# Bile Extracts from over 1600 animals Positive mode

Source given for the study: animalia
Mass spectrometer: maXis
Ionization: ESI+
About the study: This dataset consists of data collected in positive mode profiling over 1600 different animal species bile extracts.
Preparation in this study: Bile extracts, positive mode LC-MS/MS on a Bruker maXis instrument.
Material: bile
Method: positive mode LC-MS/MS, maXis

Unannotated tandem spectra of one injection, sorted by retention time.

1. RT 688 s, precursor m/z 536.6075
m/z (Th)   height %
536.6056   100
305.1177   4
284.3249   11
281.0761   4
241.0013   5
226.9512   4
200.9515   6
197.9649   4

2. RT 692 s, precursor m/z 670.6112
m/z (Th)   height %
670.6077   100
430.9099   2
362.9233   3
340.2357   2
315.0041   3
312.2836   7
311.2951   7
311.2564   3
270.9820   6
226.9467   10
175.9216   2
162.0533   3
158.9586   5
158.9331   3
134.9995   4

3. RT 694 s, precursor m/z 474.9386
m/z (Th)   height %
473.3392   5
279.0529   5
270.9944   6
270.9507   10
204.0551   12
202.9944   8
158.9589   5
135.0026   100
134.9534   5

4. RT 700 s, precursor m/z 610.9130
m/z (Th)   height %
609.3452   15
609.3012   8
609.2630   7
500.3212   5
336.9935   7
311.2975   7
293.9957   6
284.2583   8
283.2621   34
270.9772   37
269.9995   18
242.0414   6
226.9458   11
204.9854   7
202.9937   10
200.9508   49
162.0528   7
158.9476   10
153.0083   5
135.0019   100
134.9753   11
134.0147   14

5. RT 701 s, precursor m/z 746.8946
m/z (Th)   height %
406.9395   6
405.3312   5
362.9310   9
336.9190   8
272.9831   6
271.9805   6
270.9778   100
269.9763   7
241.0703   7
236.0520   16
228.9529   5
226.9525   38
226.9101   8
204.9901   5
202.9864   9
201.9440   5
200.9518   32
200.8916   6
162.0464   7
135.0028   52
134.9681   8
132.9884   5

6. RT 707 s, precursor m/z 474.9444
m/z (Th)   height %
473.3448   6
472.3101   6
427.3148   5
274.0561   5
270.9741   17
204.0535   5
135.0007   100
134.0224   11
133.9997   11

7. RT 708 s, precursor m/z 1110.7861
m/z (Th)   height %
838.8528   8
770.8359   6
702.8831   5
634.8912   5
566.8848   20
498.9062   27
437.1819   5
432.9330   7
431.9106   16
430.9139   86
430.8604   22
406.9379   9
382.9734   6
362.9286   77
343.2225   7
294.9297   15
270.9661   12
227.9548   8
226.9522   100
161.0219   5
158.9667   20
135.0000   7

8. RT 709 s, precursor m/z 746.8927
m/z (Th)   height %
408.9311   5
406.9496   9
362.8853   4
338.9469   5
336.9235   10
275.0738   5
272.9681   7
271.9795   6
271.0955   5
270.9774   100
269.9924   8
226.9524   28
226.9197   8
202.9846   9
200.9826   4
200.9523   34
176.0629   5
175.0297   5
158.9596   15
135.0001   36
134.9666   7
134.0224   5

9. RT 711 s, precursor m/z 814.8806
m/z (Th)   height %
477.1268   5
474.9568   11
430.8954   12
406.9486   11
362.9151   6
340.9651   4
338.9411   6
336.9765   5
312.0329   5
272.9825   4
270.9745   100
270.9225   4
269.9733   9
268.9532   7
226.9486   46
200.9468   14
190.0541   5
162.0439   7
158.9687   18
137.0059   5
134.9992   31

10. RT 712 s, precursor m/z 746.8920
m/z (Th)   height %
474.9478   5
406.9204   5
362.9283   5
338.9641   5
338.9347   5
336.9902   4
336.9291   13
336.9064   8
314.9854   6
294.9417   6
271.9812   9
270.9744   100
269.9893   9
268.9208   5
226.9530   48
202.9871   6
200.9537   29
176.0602   5
158.9626   18
135.0008   59
134.0154   5
132.9886   5

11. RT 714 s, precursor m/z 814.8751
m/z (Th)   height %
682.9123   5
498.9188   5
491.9592   5
430.9173   6
411.0925   6
406.9438   9
404.9127   5
362.9195   8
342.0381   7
336.9240   11
294.9405   7
271.9708   13
270.9761   100
270.0027   8
268.9096   6
226.9479   43
216.9194   6
200.9560   9
200.9091   7
184.0745   6
158.9572   16
135.0024   22

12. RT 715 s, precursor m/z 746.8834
m/z (Th)   height %
745.2794   5
406.9512   9
404.9211   6
336.9346   6
271.9795   12
270.9766   100
269.9911   7
226.9475   35
204.0565   4
202.9865   4
200.9507   38
158.9563   6
134.9988   28
134.0184   7
